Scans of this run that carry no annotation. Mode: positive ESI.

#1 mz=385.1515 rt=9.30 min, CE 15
| m/z | rel. int. |
|---|---|
| 184.887 | 100 |
| 301.266 | 33 |
| 352.176 | 49 |

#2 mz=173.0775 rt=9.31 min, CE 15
| m/z | rel. int. |
|---|---|
| 108.081 | 65 |
| 117.072 | 60 |
| 130.069 | 83 |
| 131.062 | 80 |
| 132.080 | 73 |
| 133.077 | 60 |
| 134.071 | 60 |
| 146.094 | 63 |
| 148.085 | 100 |
| 158.097 | 87 |
| 173.077 | 97 |

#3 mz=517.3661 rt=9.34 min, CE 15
| m/z | rel. int. |
|---|---|
| 183.953 | 12 |
| 207.011 | 11 |
| 256.826 | 18 |
| 268.049 | 13 |
| 275.986 | 16 |
| 294.181 | 13 |
| 315.085 | 30 |
| 316.172 | 21 |
| 318.395 | 14 |
| 349.875 | 24 |
| 400.777 | 12 |
| 503.338 | 19 |
| 517.361 | 100 |
| 517.373 | 36 |

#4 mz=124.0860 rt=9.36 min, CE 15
| m/z | rel. int. |
|---|---|
| 100.925 | 14 |
| 105.954 | 40 |
| 107.073 | 24 |
| 110.094 | 13 |
| 118.018 | 14 |
| 124.086 | 100 |

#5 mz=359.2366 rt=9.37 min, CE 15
| m/z | rel. int. |
|---|---|
| 142.078 | 10 |
| 168.891 | 7 |
| 182.058 | 7 |
| 271.154 | 8 |
| 307.336 | 9 |
| 308.743 | 11 |
| 312.764 | 8 |
| 341.864 | 6 |
| 344.679 | 6 |
| 353.068 | 7 |
| 356.401 | 7 |
| 357.309 | 9 |
| 359.233 | 94 |
| 359.241 | 100 |

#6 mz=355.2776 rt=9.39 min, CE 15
| m/z | rel. int. |
|---|---|
| 155.055 | 4 |
| 168.894 | 9 |
| 172.108 | 4 |
| 176.148 | 4 |
| 178.032 | 4 |
| 180.079 | 7 |
| 184.993 | 6 |
| 186.102 | 6 |
| 217.083 | 13 |
| 313.159 | 6 |
| 315.217 | 5 |
| 317.133 | 6 |
| 317.141 | 6 |
| 355.279 | 100 |

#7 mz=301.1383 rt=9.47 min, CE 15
| m/z | rel. int. |
|---|---|
| 176.140 | 41 |
| 189.150 | 100 |
| 204.090 | 56 |
| 204.148 | 44 |
| 264.133 | 47 |
| 265.135 | 44 |
| 282.276 | 59 |
| 284.117 | 71 |
| 285.106 | 59 |
| 301.134 | 44 |

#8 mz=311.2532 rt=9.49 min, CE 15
| m/z | rel. int. |
|---|---|
| 110.143 | 7 |
| 128.928 | 9 |
| 152.080 | 8 |
| 157.892 | 11 |
| 178.104 | 11 |
| 184.889 | 20 |
| 200.044 | 8 |
| 205.097 | 8 |
| 209.026 | 8 |
| 212.969 | 10 |
| 264.803 | 12 |
| 268.987 | 7 |
| 305.272 | 7 |
| 311.252 | 100 |

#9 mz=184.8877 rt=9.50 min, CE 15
| m/z | rel. int. |
|---|---|
| 101.045 | 29 |
| 119.062 | 40 |
| 130.158 | 71 |
| 135.931 | 29 |
| 140.114 | 40 |
| 145.074 | 52 |
| 148.086 | 100 |
| 183.092 | 36 |

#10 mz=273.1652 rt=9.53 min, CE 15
| m/z | rel. int. |
|---|---|
| 124.096 | 17 |
| 132.067 | 18 |
| 132.082 | 14 |
| 141.067 | 14 |
| 156.078 | 17 |
| 173.121 | 15 |
| 175.111 | 15 |
| 180.082 | 19 |
| 182.108 | 14 |
| 193.133 | 23 |
| 204.094 | 19 |
| 204.175 | 14 |
| 228.150 | 15 |
| 273.166 | 100 |

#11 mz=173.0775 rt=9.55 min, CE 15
| m/z | rel. int. |
|---|---|
| 107.078 | 65 |
| 109.965 | 51 |
| 115.054 | 60 |
| 116.121 | 100 |
| 121.936 | 59 |
| 133.884 | 53 |
| 145.939 | 84 |
| 146.147 | 93 |
| 154.810 | 47 |
| 156.201 | 56 |
| 158.023 | 68 |
| 166.126 | 58 |
| 167.079 | 58 |
| 168.193 | 61 |

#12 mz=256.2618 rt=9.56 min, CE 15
| m/z | rel. int. |
|---|---|
| 104.117 | 40 |
| 116.938 | 22 |
| 123.091 | 25 |
| 160.098 | 46 |
| 161.109 | 31 |
| 169.080 | 23 |
| 174.102 | 38 |
| 191.079 | 46 |
| 194.853 | 28 |
| 208.112 | 100 |
| 216.087 | 45 |
| 228.221 | 22 |
| 247.080 | 38 |
| 250.739 | 26 |

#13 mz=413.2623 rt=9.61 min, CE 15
| m/z | rel. int. |
|---|---|
| 112.961 | 32 |
| 184.888 | 49 |
| 187.129 | 36 |
| 203.066 | 47 |
| 219.061 | 68 |
| 283.260 | 53 |
| 289.135 | 51 |
| 301.138 | 98 |
| 312.223 | 68 |
| 355.284 | 34 |
| 369.153 | 41 |
| 369.164 | 100 |
| 373.269 | 59 |
| 376.311 | 53 |

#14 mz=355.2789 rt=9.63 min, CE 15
| m/z | rel. int. |
|---|---|
| 107.051 | 11 |
| 167.951 | 13 |
| 168.860 | 11 |
| 209.949 | 15 |
| 219.905 | 14 |
| 251.000 | 13 |
| 255.893 | 12 |
| 262.194 | 20 |
| 286.906 | 12 |
| 321.746 | 13 |
| 329.722 | 15 |
| 329.999 | 11 |
| 346.124 | 14 |
| 355.276 | 100 |

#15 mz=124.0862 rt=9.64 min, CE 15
| m/z | rel. int. |
|---|---|
| 123.093 | 68 |
| 123.099 | 17 |
| 124.087 | 100 |
| 124.437 | 29 |

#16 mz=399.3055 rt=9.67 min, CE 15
| m/z | rel. int. |
|---|---|
| 173.077 | 16 |
| 198.140 | 23 |
| 245.070 | 15 |
| 283.260 | 16 |
| 303.151 | 15 |
| 318.150 | 14 |
| 326.677 | 29 |
| 333.162 | 29 |
| 341.351 | 16 |
| 358.177 | 22 |
| 372.271 | 20 |
| 376.872 | 29 |
| 395.345 | 23 |
| 399.302 | 100 |

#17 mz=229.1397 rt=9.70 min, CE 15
| m/z | rel. int. |
|---|---|
| 127.956 | 92 |
| 132.081 | 37 |
| 145.099 | 50 |
| 147.090 | 100 |
| 148.107 | 39 |
| 154.094 | 61 |
| 155.021 | 63 |
| 160.087 | 76 |
| 178.899 | 61 |
| 185.067 | 39 |
| 213.109 | 55 |

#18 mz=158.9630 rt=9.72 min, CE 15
| m/z | rel. int. |
|---|---|
| 122.070 | 66 |
| 130.061 | 74 |
| 131.052 | 100 |
| 143.076 | 88 |
| 145.077 | 83 |
| 146.070 | 70 |

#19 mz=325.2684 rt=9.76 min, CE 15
| m/z | rel. int. |
|---|---|
| 119.061 | 15 |
| 154.966 | 13 |
| 174.112 | 22 |
| 184.148 | 21 |
| 189.044 | 10 |
| 200.858 | 13 |
| 234.037 | 20 |
| 281.292 | 21 |
| 322.015 | 10 |
| 325.268 | 100 |

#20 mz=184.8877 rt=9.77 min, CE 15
| m/z | rel. int. |
|---|---|
| 145.074 | 100 |
| 156.081 | 78 |
| 171.103 | 79 |

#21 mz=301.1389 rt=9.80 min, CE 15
| m/z | rel. int. |
|---|---|
| 104.990 | 77 |
| 141.114 | 54 |
| 146.098 | 100 |
| 163.071 | 69 |
| 202.823 | 54 |

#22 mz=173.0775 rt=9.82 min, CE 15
| m/z | rel. int. |
|---|---|
| 107.858 | 57 |
| 107.905 | 50 |
| 117.945 | 43 |
| 131.074 | 93 |
| 131.087 | 70 |
| 133.022 | 43 |
| 142.071 | 64 |
| 142.965 | 52 |
| 144.078 | 100 |
| 145.812 | 82 |
| 147.091 | 52 |
| 152.066 | 59 |
| 160.835 | 68 |
| 162.926 | 68 |

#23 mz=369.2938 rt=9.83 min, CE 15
| m/z | rel. int. |
|---|---|
| 109.896 | 24 |
| 141.840 | 23 |
| 174.983 | 17 |
| 175.148 | 21 |
| 184.885 | 20 |
| 186.912 | 20 |
| 191.871 | 31 |
| 262.065 | 17 |
| 281.930 | 17 |
| 307.137 | 18 |
| 311.137 | 26 |
| 330.234 | 20 |
| 356.139 | 21 |
| 369.298 | 100 |

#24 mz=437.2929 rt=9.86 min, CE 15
| m/z | rel. int. |
|---|---|
| 203.064 | 49 |
| 224.874 | 56 |
| 275.902 | 95 |
| 287.119 | 56 |
| 290.295 | 100 |
| 311.124 | 67 |
| 403.290 | 70 |

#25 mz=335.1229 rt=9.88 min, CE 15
| m/z | rel. int. |
|---|---|
| 121.035 | 100 |
| 129.879 | 74 |
| 194.066 | 64 |
| 202.858 | 62 |
| 219.877 | 67 |
| 234.776 | 72 |
| 243.015 | 87 |
| 246.077 | 92 |
| 252.782 | 85 |
| 254.129 | 59 |
| 316.674 | 87 |
| 324.740 | 59 |
| 328.303 | 74 |
| 333.112 | 59 |

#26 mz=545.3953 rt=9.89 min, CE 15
| m/z | rel. int. |
|---|---|
| 152.145 | 3 |
| 228.239 | 2 |
| 230.888 | 2 |
| 251.864 | 3 |
| 288.297 | 3 |
| 344.816 | 4 |
| 351.970 | 3 |
| 361.360 | 4 |
| 369.726 | 3 |
| 420.140 | 2 |
| 451.555 | 4 |
| 467.905 | 3 |
| 487.200 | 3 |
| 545.396 | 100 |

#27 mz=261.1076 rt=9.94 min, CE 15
| m/z | rel. int. |
|---|---|
| 123.129 | 100 |
| 133.084 | 79 |
| 190.119 | 49 |
| 202.108 | 67 |
| 232.108 | 56 |
| 246.222 | 35 |

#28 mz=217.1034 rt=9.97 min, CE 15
| m/z | rel. int. |
|---|---|
| 133.076 | 38 |
| 135.090 | 52 |
| 150.101 | 48 |
| 159.090 | 100 |
| 183.068 | 97 |
| 184.906 | 38 |
| 200.116 | 58 |
| 203.974 | 45 |
| 204.078 | 90 |
| 209.106 | 43 |

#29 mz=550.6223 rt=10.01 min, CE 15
| m/z | rel. int. |
|---|---|
| 142.921 | 3 |
| 161.171 | 3 |
| 169.831 | 2 |
| 297.700 | 2 |
| 298.346 | 13 |
| 327.911 | 3 |
| 329.227 | 2 |
| 337.829 | 2 |
| 419.007 | 3 |
| 438.948 | 2 |
| 467.377 | 2 |
| 493.969 | 3 |
| 534.889 | 3 |
| 550.622 | 100 |

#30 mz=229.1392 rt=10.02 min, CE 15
| m/z | rel. int. |
|---|---|
| 114.053 | 39 |
| 114.090 | 31 |
| 134.094 | 44 |
| 142.086 | 80 |
| 144.078 | 47 |
| 148.089 | 69 |
| 159.105 | 29 |
| 160.093 | 100 |
| 161.053 | 49 |
| 174.126 | 41 |
| 188.994 | 41 |
| 190.092 | 29 |
| 197.107 | 51 |
| 229.141 | 90 |

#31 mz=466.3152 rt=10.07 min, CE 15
| m/z | rel. int. |
|---|---|
| 102.967 | 21 |
| 128.953 | 21 |
| 135.007 | 41 |
| 136.005 | 17 |
| 140.066 | 16 |
| 184.889 | 26 |
| 230.993 | 17 |
| 258.121 | 47 |
| 275.104 | 40 |
| 276.807 | 30 |
| 343.134 | 32 |
| 399.181 | 30 |
| 439.211 | 21 |
| 466.318 | 100 |

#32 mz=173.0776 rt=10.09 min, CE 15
| m/z | rel. int. |
|---|---|
| 109.005 | 52 |
| 110.003 | 100 |
| 117.835 | 75 |
| 124.105 | 100 |
| 130.953 | 55 |
| 134.099 | 62 |
| 144.080 | 85 |
| 145.097 | 70 |
| 156.066 | 95 |
| 159.104 | 73 |
| 165.082 | 65 |
| 165.137 | 60 |
| 168.003 | 55 |
| 168.999 | 80 |

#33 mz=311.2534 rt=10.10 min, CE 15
| m/z | rel. int. |
|---|---|
| 134.087 | 54 |
| 162.001 | 57 |
| 177.011 | 89 |
| 184.890 | 81 |
| 190.829 | 84 |
| 197.078 | 81 |
| 266.200 | 62 |
| 268.088 | 43 |
| 268.146 | 62 |
| 270.823 | 51 |
| 271.163 | 43 |
| 286.901 | 100 |
| 294.151 | 89 |
| 300.355 | 70 |

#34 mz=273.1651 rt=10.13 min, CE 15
| m/z | rel. int. |
|---|---|
| 132.099 | 100 |
| 158.096 | 54 |
| 163.122 | 49 |
| 170.835 | 38 |
| 176.106 | 85 |
| 190.129 | 56 |
| 210.228 | 67 |
| 212.100 | 38 |
| 217.160 | 38 |

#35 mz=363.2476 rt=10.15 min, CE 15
| m/z | rel. int. |
|---|---|
| 103.923 | 65 |
| 116.045 | 62 |
| 125.855 | 83 |
| 142.172 | 77 |
| 153.834 | 96 |
| 173.124 | 62 |
| 173.817 | 79 |
| 218.918 | 75 |
| 229.079 | 79 |
| 234.181 | 79 |
| 320.706 | 65 |
| 326.030 | 65 |
| 350.983 | 87 |
| 363.250 | 100 |

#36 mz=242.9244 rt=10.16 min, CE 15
| m/z | rel. int. |
|---|---|
| 122.070 | 23 |
| 124.085 | 23 |
| 133.026 | 38 |
| 144.886 | 33 |
| 157.061 | 23 |
| 163.098 | 26 |
| 167.850 | 43 |
| 188.142 | 31 |
| 227.123 | 36 |
| 236.975 | 100 |

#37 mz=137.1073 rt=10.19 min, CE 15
| m/z | rel. int. |
|---|---|
| 109.083 | 100 |
| 137.107 | 95 |

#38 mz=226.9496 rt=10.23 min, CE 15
| m/z | rel. int. |
|---|---|
| 122.095 | 35 |
| 134.097 | 100 |
| 140.054 | 57 |
| 148.083 | 59 |
| 160.083 | 85 |
| 173.103 | 48 |
| 174.117 | 50 |
| 177.105 | 61 |
| 184.094 | 35 |
| 200.120 | 56 |
| 210.088 | 50 |
| 211.093 | 46 |
| 211.119 | 78 |

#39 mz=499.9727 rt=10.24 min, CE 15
| m/z | rel. int. |
|---|---|
| 164.927 | 36 |
| 166.095 | 100 |
| 168.984 | 66 |
| 173.181 | 55 |
| 227.948 | 36 |
| 229.002 | 52 |
| 247.739 | 52 |
| 252.874 | 34 |
| 322.862 | 34 |
| 353.157 | 34 |

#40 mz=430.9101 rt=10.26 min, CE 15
| m/z | rel. int. |
|---|---|
| 155.063 | 17 |
| 158.964 | 100 |
| 159.967 | 20 |
| 162.018 | 28 |
| 176.981 | 44 |
| 233.124 | 55 |
| 240.040 | 21 |
| 244.891 | 21 |
| 252.875 | 45 |
| 259.182 | 36 |
| 278.134 | 34 |
| 311.079 | 22 |
| 312.290 | 26 |
| 363.052 | 43 |

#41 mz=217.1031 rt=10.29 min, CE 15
| m/z | rel. int. |
|---|---|
| 107.065 | 62 |
| 135.088 | 70 |
| 159.102 | 74 |
| 170.097 | 62 |
| 176.113 | 82 |
| 177.052 | 58 |
| 177.138 | 83 |
| 179.031 | 75 |
| 188.109 | 58 |
| 202.120 | 100 |

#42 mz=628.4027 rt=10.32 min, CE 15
| m/z | rel. int. |
|---|---|
| 178.131 | 30 |
| 200.863 | 45 |
| 243.106 | 28 |
| 291.841 | 32 |
| 407.371 | 42 |
| 444.776 | 28 |
| 465.712 | 51 |
| 491.019 | 100 |
| 495.916 | 51 |
| 596.296 | 57 |
| 604.386 | 28 |
| 614.276 | 28 |

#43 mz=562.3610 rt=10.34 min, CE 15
| m/z | rel. int. |
|---|---|
| 217.847 | 3 |
| 260.113 | 5 |
| 261.889 | 3 |
| 275.764 | 3 |
| 304.806 | 4 |
| 325.789 | 5 |
| 375.388 | 6 |
| 388.007 | 4 |
| 388.752 | 4 |
| 413.655 | 3 |
| 433.959 | 4 |
| 479.959 | 4 |
| 512.819 | 6 |
| 562.364 | 100 |

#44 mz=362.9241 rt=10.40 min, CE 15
| m/z | rel. int. |
|---|---|
| 132.101 | 100 |
| 169.082 | 93 |
| 177.103 | 52 |
| 184.887 | 69 |
| 214.105 | 76 |
| 229.080 | 69 |
| 241.116 | 62 |
| 280.149 | 55 |
| 322.399 | 90 |
| 353.158 | 72 |

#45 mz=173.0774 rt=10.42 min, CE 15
| m/z | rel. int. |
|---|---|
| 107.059 | 54 |
| 111.138 | 56 |
| 115.085 | 56 |
| 118.063 | 58 |
| 133.938 | 73 |
| 135.171 | 56 |
| 141.056 | 90 |
| 155.820 | 54 |
| 158.092 | 56 |
| 158.870 | 54 |
| 160.112 | 77 |
| 161.097 | 77 |
| 167.064 | 52 |
| 171.178 | 100 |

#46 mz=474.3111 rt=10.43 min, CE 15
| m/z | rel. int. |
|---|---|
| 128.953 | 8 |
| 184.888 | 8 |
| 203.015 | 10 |
| 218.981 | 9 |
| 224.841 | 8 |
| 280.255 | 10 |
| 280.947 | 9 |
| 308.129 | 9 |
| 313.063 | 8 |
| 399.246 | 8 |
| 428.038 | 7 |
| 435.490 | 8 |
| 437.403 | 9 |
| 474.309 | 100 |

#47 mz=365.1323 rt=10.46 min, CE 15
| m/z | rel. int. |
|---|---|
| 168.984 | 67 |
| 184.888 | 40 |
| 185.886 | 80 |
| 187.069 | 36 |
| 235.060 | 100 |
| 334.180 | 36 |
| 349.708 | 78 |

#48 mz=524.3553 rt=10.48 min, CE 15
| m/z | rel. int. |
|---|---|
| 136.165 | 6 |
| 174.050 | 6 |
| 184.887 | 9 |
| 202.925 | 5 |
| 267.025 | 6 |
| 272.051 | 6 |
| 307.783 | 5 |
| 311.001 | 6 |
| 395.320 | 6 |
| 467.873 | 8 |
| 493.720 | 8 |
| 515.416 | 5 |
| 521.544 | 9 |
| 524.353 | 100 |

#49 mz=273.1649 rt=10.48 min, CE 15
| m/z | rel. int. |
|---|---|
| 107.991 | 14 |
| 132.117 | 10 |
| 143.075 | 17 |
| 147.092 | 11 |
| 148.109 | 10 |
| 154.071 | 8 |
| 156.903 | 30 |
| 175.123 | 8 |
| 182.091 | 15 |
| 187.091 | 11 |
| 192.052 | 9 |
| 215.125 | 15 |
| 221.155 | 11 |
| 273.164 | 100 |

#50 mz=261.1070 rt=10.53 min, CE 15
| m/z | rel. int. |
|---|---|
| 104.050 | 100 |
| 121.088 | 38 |
| 144.025 | 55 |
| 177.076 | 45 |
| 182.082 | 38 |
| 186.101 | 32 |
| 200.145 | 26 |
| 202.066 | 49 |
| 205.074 | 38 |
| 235.120 | 47 |

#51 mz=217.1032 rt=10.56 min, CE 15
| m/z | rel. int. |
|---|---|
| 113.862 | 100 |
| 121.072 | 52 |
| 135.090 | 38 |
| 144.079 | 63 |
| 148.109 | 77 |
| 156.975 | 48 |
| 159.099 | 87 |
| 163.054 | 37 |
| 174.129 | 38 |
| 188.130 | 42 |
| 205.052 | 48 |
| 205.082 | 38 |
| 210.069 | 69 |

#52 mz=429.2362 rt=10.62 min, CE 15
| m/z | rel. int. |
|---|---|
| 158.963 | 65 |
| 160.005 | 70 |
| 162.130 | 68 |
| 240.786 | 100 |
| 266.212 | 59 |
| 266.228 | 46 |
| 311.295 | 38 |
| 323.192 | 86 |
| 326.904 | 84 |
| 356.150 | 33 |
| 386.895 | 41 |
| 388.362 | 54 |
| 415.828 | 67 |
| 418.720 | 41 |

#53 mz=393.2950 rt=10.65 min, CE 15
| m/z | rel. int. |
|---|---|
| 186.915 | 4 |
| 263.228 | 4 |
| 329.054 | 5 |
| 356.377 | 7 |
| 393.294 | 100 |

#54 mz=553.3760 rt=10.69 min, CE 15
| m/z | rel. int. |
|---|---|
| 184.051 | 2 |
| 216.834 | 4 |
| 216.925 | 5 |
| 226.946 | 2 |
| 285.004 | 2 |
| 311.291 | 3 |
| 488.856 | 2 |
| 509.407 | 2 |
| 514.268 | 5 |
| 522.705 | 2 |
| 539.248 | 2 |
| 549.586 | 3 |
| 553.375 | 100 |

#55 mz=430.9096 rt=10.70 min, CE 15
| m/z | rel. int. |
|---|---|
| 120.005 | 39 |
| 158.966 | 64 |
| 160.035 | 38 |
| 184.884 | 29 |
| 226.950 | 21 |
| 280.157 | 52 |
| 329.195 | 40 |
| 359.240 | 27 |
| 365.124 | 63 |
| 388.095 | 43 |
| 393.289 | 62 |
| 393.297 | 100 |

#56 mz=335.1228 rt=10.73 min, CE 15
| m/z | rel. int. |
|---|---|
| 124.075 | 97 |
| 135.004 | 68 |
| 172.081 | 72 |
| 198.996 | 68 |
| 292.152 | 76 |
| 294.121 | 55 |
| 319.153 | 100 |

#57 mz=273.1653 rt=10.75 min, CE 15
| m/z | rel. int. |
|---|---|
| 147.079 | 31 |
| 171.099 | 33 |
| 187.108 | 23 |
| 192.933 | 23 |
| 201.148 | 18 |
| 215.768 | 20 |
| 226.974 | 16 |
| 234.073 | 17 |
| 253.247 | 37 |
| 260.091 | 28 |
| 273.168 | 100 |

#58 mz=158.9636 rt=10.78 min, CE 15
| m/z | rel. int. |
|---|---|
| 115.054 | 49 |
| 116.059 | 49 |
| 122.081 | 41 |
| 131.059 | 38 |
| 143.075 | 95 |
| 146.070 | 46 |
| 156.081 | 100 |

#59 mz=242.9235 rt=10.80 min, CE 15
| m/z | rel. int. |
|---|---|
| 115.904 | 49 |
| 118.996 | 59 |
| 136.074 | 78 |
| 149.026 | 46 |
| 168.082 | 51 |
| 177.011 | 49 |
| 190.198 | 49 |
| 191.103 | 100 |
| 197.074 | 49 |
| 198.888 | 62 |
| 202.075 | 64 |
| 203.775 | 59 |
| 209.122 | 48 |
| 216.171 | 65 |

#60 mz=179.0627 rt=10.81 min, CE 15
| m/z | rel. int. |
|---|---|
| 121.086 | 27 |
| 132.082 | 39 |
| 135.014 | 59 |
| 135.092 | 36 |
| 136.020 | 100 |
| 136.085 | 36 |
| 136.109 | 27 |
| 163.084 | 32 |
| 164.041 | 42 |

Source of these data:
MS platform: Waters SYNAPT G2-S
